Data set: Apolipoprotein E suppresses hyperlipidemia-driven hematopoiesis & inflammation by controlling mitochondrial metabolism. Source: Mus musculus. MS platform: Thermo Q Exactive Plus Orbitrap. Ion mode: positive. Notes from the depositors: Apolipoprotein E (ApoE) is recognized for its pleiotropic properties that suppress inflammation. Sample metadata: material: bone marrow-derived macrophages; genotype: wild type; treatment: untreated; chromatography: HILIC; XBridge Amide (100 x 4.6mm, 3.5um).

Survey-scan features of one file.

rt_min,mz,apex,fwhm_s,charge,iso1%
9.32,146.0847,1.9e5,28,-,-
9.32,502.9853,1.9e5,11,-,-
9.32,186.7268,1.9e5,13,-,-
9.35,187.0897,7.6e5,93,-,-
9.35,885.0203,7.4e5,67,-,-
9.35,186.9788,5.8e5,47,-,-
9.35,667.9881,5.1e5,77,-,-
9.35,187.0267,4.2e5,49,-,-
9.35,64.0216,4.0e5,20,-,-
9.37,656.9649,4.7e5,50,-,-
9.37,573.9921,2.5e5,31,-,-
9.40,187.0922,6.4e5,15,-,-
9.40,831.9931,4.7e5,42,-,-
9.40,207.1593,3.3e5,18,-,-
9.40,76.4792,1.5e5,18,-,-
9.43,433.0352,1.2e6,127,-,-
9.43,515.0386,7.0e5,68,-,-
9.43,500.9913,4.9e5,24,-,-
9.43,679.0354,3.0e5,16,-,-
9.43,145.9532,1.6e5,8,-,-
9.45,515.0475,8.8e5,127,-,-
9.45,626.9865,7.7e5,18,-,-
9.45,749.4892,7.5e5,47,-,-
9.45,186.9663,7.3e5,28,-,-
9.45,597.0594,6.8e5,124,-,-
9.45,556.5100,6.1e5,18,-,-
9.45,474.0059,6.0e5,21,-,-
9.45,351.0301,5.8e5,18,-,-
9.45,764.0216,4.9e5,29,-,-
9.45,679.0711,4.0e5,36,-,-
9.45,224.1854,2.4e5,11,-,-
9.45,80.0005,1.7e5,20,-,-
9.48,830.9914,1.3e6,65,-,-
9.48,78.0314,7.0e5,125,-,-
9.48,104.9797,6.3e5,26,-,-
9.48,64.0101,6.3e5,16,-,-
9.48,433.0437,4.8e5,18,-,-
9.48,351.2467,2.8e5,67,-,-
9.48,84.6671,1.9e5,31,-,-
9.48,70.8886,1.5e5,13,-,-
9.51,105.0823,3.0e5,91,-,-
9.56,432.9795,8.3e5,23,-,-
9.56,105.0324,6.2e5,36,-,-
9.56,64.0348,6.0e5,46,-,-
9.56,146.0128,5.3e5,33,-,-
9.56,64.0137,5.0e5,10,-,-
9.56,469.3284,3.6e5,67,-,-
9.56,128.7505,3.3e5,68,-,-
9.56,433.3403,2.4e5,47,-,-
9.59,65.0130,9.6e5,125,-,-
9.59,790.4914,7.1e5,29,-,-
9.59,269.0478,6.6e5,21,-,-
9.59,187.0228,6.5e5,21,-,-
9.59,160.0344,1.8e5,11,-,-
9.62,664.9958,4.1e5,28,-,-
9.62,721.5178,3.7e5,33,-,-
9.62,75.5556,2.3e5,36,-,-
9.62,551.3316,2.2e5,18,-,-
9.62,64.0695,2.2e5,37,-,-
9.62,63.9622,2.1e5,39,-,-
9.64,64.0135,1.1e6,8,-,-
9.64,75.4437,1.1e6,65,-,-
9.64,639.0147,1.0e6,13,-,-
9.64,93.6681,7.1e5,41,-,-
9.64,84.5550,7.1e5,65,-,-
9.64,66.4450,3.3e5,49,-,-
9.64,556.9953,3.1e5,15,-,-
9.64,544.9840,3.1e5,36,-,-
9.64,185.8106,1.7e5,16,-,-
9.67,268.8311,5.6e5,28,-,-
9.67,613.9866,2.7e5,29,-,-
9.67,350.7529,2.5e5,24,-,-
9.67,84.6679,1.8e5,16,-,-
9.70,482.0030,8.0e5,11,-,-
9.70,269.1620,6.7e5,44,-,-
9.70,399.9998,6.7e5,13,-,-
9.70,531.9847,4.1e5,36,-,-
9.70,123.0027,2.2e5,18,-,-
9.70,266.9556,2.2e5,15,-,-
9.73,235.9941,1.3e6,13,-,-
9.73,317.9965,1.2e6,13,-,-
9.73,105.0459,1.1e6,44,-,-
9.73,694.9853,9.7e5,46,1,27
9.73,776.9885,9.1e5,28,-,-
9.73,106.0393,8.9e5,129,-,-
9.73,769.0002,8.8e5,13,-,-
9.73,564.0056,6.4e5,11,-,-
9.73,268.9703,5.9e5,39,-,-
9.73,858.9906,5.9e5,39,-,-
9.73,436.0120,5.4e5,75,-,-
9.73,646.0070,4.3e5,11,-,-
9.73,62.4864,2.0e5,21,-,-
9.73,64.0298,1.3e5,18,-,-
9.75,872.0428,1.0e6,13,-,-
9.75,286.9702,7.9e5,41,-,-
9.75,81.9878,5.5e5,29,-,-
9.75,268.9492,4.7e5,36,-,-
9.75,450.9772,2.6e5,37,-,-
9.78,269.1592,5.1e5,18,-,-
9.78,175.0454,5.1e5,15,-,-
9.78,857.5297,4.8e5,10,2,77
9.78,110.0270,3.1e5,13,-,-
9.78,269.0347,2.6e5,11,-,-
9.78,674.9707,2.3e5,10,-,-
9.78,532.9805,2.3e5,15,-,-
9.81,693.5246,1.1e6,11,-,-
9.81,816.5297,8.5e5,11,-,-
9.81,810.0044,7.3e5,16,-,-
9.81,734.5262,7.1e5,11,-,-
9.81,105.0375,5.4e5,31,-,-
9.81,611.5229,5.3e5,10,-,-
9.81,367.9784,5.2e5,49,-,-
9.81,728.0041,5.1e5,20,-,-
9.81,268.9662,4.5e5,29,-,-
9.81,504.0530,4.4e5,10,-,-
9.81,332.0385,4.0e5,10,-,-
9.81,310.0569,3.6e5,7,-,-
9.81,90.9766,3.3e5,130,-,-
9.81,516.9902,2.3e5,16,-,-
9.83,266.0974,1.2e6,11,-,-
9.83,340.0464,9.8e5,11,-,-
9.83,652.5245,6.3e5,11,-,-
9.83,187.0235,5.8e5,33,-,-
9.83,851.0031,5.2e5,23,-,-
9.83,105.0321,5.1e5,20,-,-
9.83,64.0219,5.0e5,11,-,-
9.83,775.5273,5.0e5,15,2,102
9.83,350.9661,3.4e5,21,-,-
9.83,873.0443,3.3e5,13,-,-
9.83,597.0738,2.2e5,13,-,-
9.83,122.9644,2.1e5,57,-,-
9.86,170.0326,1.2e6,13,-,-
9.86,258.0434,1.1e6,15,-,-
9.86,136.0482,7.5e5,15,-,-
9.86,368.9729,5.6e5,33,-,-
9.86,586.0552,3.9e5,10,-,-
9.86,202.0663,2.5e5,10,-,-
9.86,171.1493,1.6e5,28,-,-
9.89,63.9966,5.8e5,57,-,-
9.89,146.0255,4.4e5,20,-,-
9.89,64.0101,3.9e5,29,-,-
9.89,422.0496,3.8e5,13,-,-
9.92,229.1408,4.9e5,96,-,-
9.92,708.5279,2.6e5,15,-,-
9.94,574.0442,1.0e6,13,-,-
9.94,656.0468,9.2e5,11,-,-
9.94,738.0496,6.9e5,11,-,-
9.94,820.0524,4.9e5,13,-,-
9.94,269.1663,4.3e5,15,-,-
9.94,187.0647,2.4e5,23,-,-
9.97,351.0193,1.3e6,70,-,-
9.97,120.0656,6.5e5,13,-,-
9.97,433.0437,5.0e5,23,-,-
9.97,790.5316,4.3e5,7,-,-
9.97,749.5297,3.7e5,10,-,-
10.02,105.0385,9.2e5,63,-,-
10.02,146.0128,6.9e5,51,-,-
10.02,63.9969,6.2e5,44,-,-
10.02,831.5331,2.4e5,13,-,-
10.02,491.9663,2.2e5,21,-,-
10.02,149.2512,1.8e5,65,-,-
10.05,708.4880,8.4e5,36,-,-
10.05,626.4858,7.7e5,55,-,-
10.05,105.0471,6.8e5,24,-,-
10.05,186.9752,5.3e5,24,-,-
10.05,872.4940,5.2e5,8,-,-
10.05,147.0159,4.9e5,77,-,-
10.05,844.5204,4.2e5,15,-,-
10.05,187.0168,3.5e5,47,-,-
10.05,63.7778,1.6e5,13,-,-
10.08,105.0321,6.5e5,28,-,-
10.08,64.0352,5.9e5,20,-,-
10.08,866.9781,3.6e5,15,-,-
10.11,679.0710,4.1e5,20,-,-
10.11,831.9939,3.6e5,20,-,-
10.11,434.9851,2.6e5,23,-,-
10.11,123.0028,2.0e5,23,-,-
10.11,854.9983,2.0e5,8,-,-
10.11,76.4792,1.5e5,20,-,-
10.13,187.0451,1.1e6,130,-,-
10.13,568.4906,4.2e5,31,-,-
10.13,573.9923,3.7e5,28,-,-
10.13,551.3318,3.1e5,15,-,-
10.13,764.0229,2.9e5,21,-,-
10.13,123.9715,1.9e5,13,-,-
10.16,436.0803,6.9e5,15,-,-
10.16,518.0150,5.6e5,24,-,-
10.16,600.0862,4.8e5,10,-,-
10.16,846.0241,3.5e5,36,-,-
10.16,721.5179,3.5e5,18,-,-
10.16,582.9945,3.2e5,23,-,-
10.16,762.5184,3.0e5,26,-,-
10.16,433.3379,2.5e5,18,-,-
10.16,350.9265,2.4e5,31,-,-
10.16,75.5564,2.3e5,18,-,-
10.16,84.6678,2.1e5,13,-,-
10.16,79.0291,2.0e5,13,-,-
10.19,332.0952,8.1e5,11,-,-
10.19,518.0829,6.6e5,10,-,-
10.19,682.0880,3.7e5,8,-,-
